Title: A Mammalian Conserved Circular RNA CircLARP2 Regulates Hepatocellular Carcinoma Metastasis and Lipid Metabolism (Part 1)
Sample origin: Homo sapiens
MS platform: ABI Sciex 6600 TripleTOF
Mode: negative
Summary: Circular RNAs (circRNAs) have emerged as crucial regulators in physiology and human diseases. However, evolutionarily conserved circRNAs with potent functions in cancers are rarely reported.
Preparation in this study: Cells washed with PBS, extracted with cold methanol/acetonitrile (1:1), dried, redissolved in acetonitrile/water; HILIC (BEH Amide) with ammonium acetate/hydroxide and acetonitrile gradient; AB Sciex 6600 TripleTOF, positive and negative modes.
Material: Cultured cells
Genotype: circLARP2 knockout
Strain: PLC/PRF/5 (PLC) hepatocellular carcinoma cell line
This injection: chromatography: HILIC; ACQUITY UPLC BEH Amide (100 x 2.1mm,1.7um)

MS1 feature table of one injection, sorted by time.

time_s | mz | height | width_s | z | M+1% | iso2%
44 | 135.971 | 3.3e3 | 35 | - | - | -
44 | 435.306 | 1.7e3 | 14 | - | - | -
44 | 156.996 | 1.7e3 | 5 | - | - | -
44 | 429.015 | 1.5e3 | 8 | - | - | -
44 | 297.240 | 1.3e3 | 3 | - | - | -
44 | 369.041 | 1.2e3 | 28 | - | - | -
44 | 817.583 | 1.1e3 | 16 | - | - | -
45 | 277.178 | 6.1e3 | 4 | - | - | -
45 | 263.023 | 6.1e3 | 11 | - | - | -
45 | 483.170 | 5.3e3 | 9 | 1 | 36 | -
45 | 185.153 | 4.9e3 | 7 | - | - | -
45 | 183.137 | 2.7e3 | 18 | - | - | -
45 | 407.278 | 2.3e3 | 14 | - | - | -
45 | 93.034 | 2.2e3 | 7 | - | - | -
46 | 223.029 | 1.6e3 | 10 | - | - | -
46 | 289.100 | 1.2e3 | 6 | - | - | -
46 | 377.200 | 1.2e3 | 14 | - | - | -
46 | 239.126 | 6.9e3 | 10 | - | - | -
46 | 415.319 | 2.7e3 | 5 | - | - | -
46 | 144.044 | 2.6e3 | 9 | - | - | -
46 | 156.637 | 2.0e3 | 7 | - | - | -
46 | 463.372 | 1.6e3 | 7 | - | - | -
46 | 95.952 | 1.5e3 | 7 | - | - | -
46 | 258.007 | 1.2e3 | 12 | - | - | -
46 | 113.989 | 1.1e3 | 8 | - | - | -
47 | 337.238 | 6.7e3 | 9 | 1 | 25 | -
47 | 389.287 | 6.5e3 | 5 | - | - | -
47 | 515.432 | 3.2e3 | 3 | - | - | -
47 | 764.534 | 2.4e3 | 10 | - | - | -
47 | 196.007 | 2.3e3 | 7 | - | - | -
47 | 352.037 | 1.8e3 | 9 | - | - | -
47 | 740.523 | 1.3e3 | 27 | 1 | 52 | -
48 | 309.169 | 4.8e3 | 11 | 1 | 22 | -
48 | 379.213 | 1.6e3 | 13 | - | - | -
48 | 181.995 | 1.4e3 | 8 | - | - | -
48 | 240.133 | 1.4e3 | 9 | - | - | -
48 | 172.043 | 1.3e3 | 4 | - | - | -
48 | 716.523 | 5.0e3 | 23 | - | - | -
48 | 214.032 | 3.4e3 | 18 | - | - | -
48 | 788.534 | 1.3e3 | 8 | - | - | -
48 | 155.108 | 1.1e3 | 14 | - | - | -
49 | 768.551 | 1.5e3 | 24 | - | - | -
50 | 356.067 | 5.8e3 | 7 | - | - | -
50 | 211.058 | 2.7e3 | 10 | - | - | -
50 | 820.520 | 2.4e3 | 14 | - | - | -
50 | 250.144 | 1.8e3 | 19 | - | - | -
50 | 788.521 | 1.2e3 | 12 | - | - | -
50 | 114.937 | 2.0e3 | 6 | - | - | -
50 | 865.503 | 1.6e3 | 19 | - | - | -
50 | 831.621 | 1.1e3 | 29 | - | - | -
50 | 433.335 | 1.1e3 | 5 | - | - | -
50 | 453.992 | 1.0e3 | 5 | - | - | -
51 | 818.591 | 3.8e3 | 30 | - | - | -
51 | 155.059 | 1.1e3 | 9 | - | - | -
51 | 418.067 | 1.1e3 | 7 | - | - | -
52 | 376.036 | 1.6e3 | 9 | - | - | -
52 | 373.061 | 1.6e3 | 8 | - | - | -
52 | 166.052 | 1.3e3 | 16 | - | - | -
52 | 180.067 | 1.3e3 | 6 | - | - | -
52 | 771.576 | 1.1e3 | 10 | - | - | -
52 | 816.574 | 1.1e3 | 12 | - | - | -
52 | 386.068 | 1.1e3 | 5 | - | - | -
52 | 195.141 | 1.9e3 | 4 | - | - | -
52 | 151.043 | 1.1e3 | 9 | - | - | -
53 | 438.024 | 7.0e3 | 10 | 1 | 24 | -
53 | 819.522 | 4.4e3 | 13 | - | - | -
53 | 148.040 | 2.5e3 | 28 | - | - | -
53 | 152.038 | 1.4e3 | 6 | - | - | -
53 | 213.149 | 1.4e3 | 8 | - | - | -
53 | 165.058 | 1.3e3 | 14 | - | - | -
53 | 181.998 | 1.2e3 | 8 | - | - | -
54 | 152.035 | 1.5e3 | 25 | - | - | -
54 | 485.133 | 1.4e3 | 8 | - | - | -
55 | 745.546 | 2.5e3 | 8 | - | - | -
55 | 187.012 | 1.9e3 | 10 | - | - | -
55 | 128.050 | 1.6e3 | 19 | - | - | -
55 | 289.097 | 1.6e3 | 7 | - | - | -
55 | 773.532 | 6.5e3 | 19 | 1 | 59 | -
55 | 128.660 | 2.2e3 | 11 | - | - | -
55 | 376.034 | 1.9e3 | 11 | - | - | -
55 | 278.018 | 1.5e3 | 6 | - | - | -
55 | 844.605 | 1.5e3 | 27 | - | - | -
55 | 771.516 | 1.2e3 | 6 | - | - | -
55 | 749.525 | 1.1e3 | 10 | - | - | -
55 | 199.133 | 1.1e3 | 18 | - | - | -
56 | 114.934 | 1.8e3 | 11 | - | - | -
56 | 260.033 | 1.2e3 | 15 | - | - | -
57 | 278.147 | 1.2e3 | 8 | - | - | -
57 | 163.895 | 1.2e3 | 12 | - | - | -
57 | 186.044 | 1.0e3 | 8 | - | - | -
58 | 221.156 | 7.4e3 | 6 | 1 | 16 | -
59 | 220.147 | 4.6e3 | 8 | - | - | -
59 | 373.098 | 2.6e3 | 6 | 1 | 21 | 87
59 | 445.220 | 2.6e3 | 8 | - | - | -
59 | 230.963 | 1.5e3 | 4 | - | - | -
59 | 775.550 | 1.4e3 | 12 | - | - | -
59 | 771.533 | 1.2e3 | 6 | - | - | -
59 | 749.532 | 1.1e3 | 11 | - | - | -
60 | 241.074 | 9.1e3 | 8 | 1 | 19 | -
60 | 455.964 | 1.9e3 | 6 | - | - | -
